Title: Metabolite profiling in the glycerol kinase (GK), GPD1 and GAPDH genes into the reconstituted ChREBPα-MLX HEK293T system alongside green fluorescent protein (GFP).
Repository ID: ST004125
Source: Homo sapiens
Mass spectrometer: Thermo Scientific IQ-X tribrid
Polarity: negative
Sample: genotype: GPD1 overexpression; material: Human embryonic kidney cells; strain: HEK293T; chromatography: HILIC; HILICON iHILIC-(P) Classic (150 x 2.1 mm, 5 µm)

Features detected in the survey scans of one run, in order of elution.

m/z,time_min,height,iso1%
85.029,10.00,2.4e5,-
191.027,10.00,1.1e5,-
126.989,10.00,6.1e4,-
293.997,10.00,6.0e4,-
95.006,10.00,5.4e4,-
111.012,10.00,4.2e4,-
228.975,10.00,3.9e4,-
126.031,10.00,3.7e4,6
74.994,10.00,3.7e4,-
372.970,10.00,2.8e4,-
213.001,10.00,2.4e4,-
597.042,10.00,1.9e4,-
354.061,10.03,1.2e5,10
111.004,10.03,2.4e4,-
465.982,10.03,2.3e4,-
137.005,10.03,2.2e4,-
176.527,10.03,1.7e4,-
243.472,10.03,1.4e4,-
275.017,10.05,1.8e5,7
273.002,10.05,2.4e4,-
773.197,10.05,1.6e4,-
535.084,10.08,1.6e5,37
356.387,10.11,3.1e4,44
290.968,10.13,7.3e4,-
144.980,10.13,1.6e4,-
111.020,10.16,2.0e5,5
273.465,10.16,1.9e5,21
252.961,10.16,1.5e5,5
392.903,10.16,7.1e4,17
564.951,10.16,6.7e4,24
301.531,10.16,6.4e4,18
547.936,10.16,5.7e4,24
505.431,10.16,5.7e4,32
90.971,10.16,3.7e4,-
554.500,10.16,3.6e4,40
281.972,10.16,3.3e4,25
473.474,10.16,2.8e4,30
240.977,10.16,2.8e4,-
274.464,10.16,2.7e4,36
746.915,10.16,2.7e4,53
